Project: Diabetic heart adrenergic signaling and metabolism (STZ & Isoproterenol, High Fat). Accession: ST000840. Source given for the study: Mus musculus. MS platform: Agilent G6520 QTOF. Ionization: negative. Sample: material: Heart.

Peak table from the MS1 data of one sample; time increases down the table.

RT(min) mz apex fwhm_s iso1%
30.04 311.152 8.2e2 37 -
30.04 260.906 7.5e2 12 -
30.04 358.866 7.3e2 5 -
30.06 339.015 7.0e2 42 -
30.06 466.108 6.9e2 9 -
30.06 480.948 6.9e2 69 -
30.07 273.868 8.5e2 57 -
30.07 335.885 7.7e2 11 -
30.07 157.112 6.5e2 12 -
30.09 515.260 8.7e2 25 -
30.09 287.897 8.0e2 12 -
30.11 422.208 9.6e2 37 -
30.11 130.983 7.3e2 27 -
30.11 636.185 6.8e2 34 -
30.11 501.250 6.6e2 12 -
30.12 136.880 1.1e3 38 -
30.12 327.013 9.2e2 7 -
30.12 603.935 7.5e2 96 -
30.12 358.861 7.0e2 30 -
30.14 984.956 7.8e2 148 -
30.14 475.273 7.4e2 9 -
30.16 214.901 1.0e3 29 -
30.16 345.069 8.3e2 14 -
30.17 209.055 9.6e2 28 -
30.17 291.080 8.0e2 22 -
30.19 345.075 9.3e2 14 -
30.19 466.110 7.1e2 6 -
30.21 407.135 8.1e2 26 -
30.22 327.006 9.2e2 6 -
30.22 407.250 8.6e2 9 -
30.24 318.131 9.7e2 146 -
30.24 525.314 8.2e2 43 -
30.24 637.178 8.1e2 31 -
30.24 600.210 7.6e2 16 -
30.27 193.043 8.7e2 70 -
30.29 327.014 7.2e2 6 -
30.29 581.340 6.9e2 22 -
30.29 447.252 6.6e2 8 -
30.29 489.256 6.5e2 25 -
30.30 330.958 1.1e3 35 -
30.35 241.200 8.0e2 24 -
30.35 297.012 7.1e2 25 -
30.35 407.258 6.4e2 7 -
30.37 132.858 8.5e2 33 -
30.37 711.909 7.3e2 72 -
30.37 693.942 7.0e2 105 -
30.37 335.887 7.0e2 10 -
30.39 156.938 9.7e2 17 -
30.40 249.024 1.2e3 12 -
30.40 432.242 8.4e2 34 -
30.40 188.926 7.5e2 38 -
30.44 345.070 8.0e2 10 -
30.44 447.248 7.4e2 15 -
30.45 407.253 8.8e2 27 -
30.45 314.886 8.4e2 19 -
30.47 461.257 8.0e2 20 -
30.50 214.901 1.1e3 61 -
30.50 461.263 8.6e2 9 -
30.50 302.915 7.7e2 21 -
30.50 327.015 7.4e2 8 -
30.50 489.264 7.1e2 10 -
30.50 269.232 7.0e2 20 -
30.50 517.255 6.7e2 20 -
30.52 636.183 7.4e2 40 -
30.54 212.070 7.0e2 11 -
30.54 188.928 6.9e2 15 -
30.54 600.213 6.4e2 8 -
30.55 155.938 6.6e2 16 -
30.55 152.929 6.4e2 46 -
30.57 525.315 8.4e2 36 -
30.59 984.956 9.0e2 37 -
30.59 561.291 7.9e2 8 -
30.60 330.955 8.7e2 8 -
30.62 174.943 1.2e3 97 -
30.62 209.922 7.4e2 12 -
30.64 292.875 1.2e3 69 -
30.64 249.021 1.2e3 19 -
30.64 284.251 8.8e2 80 -
30.64 241.204 7.9e2 17 -
30.65 155.935 9.7e2 15 -
30.65 407.139 7.6e2 23 -
30.65 337.881 7.3e2 83 -
30.65 280.886 7.2e2 51 -
30.65 416.245 7.2e2 22 -
30.67 422.211 9.3e2 36 -
30.67 209.054 8.4e2 16 -
30.67 358.863 6.5e2 49 -
30.69 287.897 8.0e2 13 -
30.69 828.956 7.5e2 32 -
30.69 193.045 7.3e2 8 -
30.70 433.265 6.7e2 11 -
30.72 380.956 1.0e3 25 -
30.72 293.160 8.0e2 21 -
30.72 180.976 6.8e2 9 -
30.74 938.955 9.4e2 113 -
30.74 234.985 7.5e2 64 -
30.74 361.171 6.8e2 44 -
30.75 396.845 7.4e2 9 -
30.75 444.111 6.8e2 28 -
30.75 188.925 6.4e2 13 -
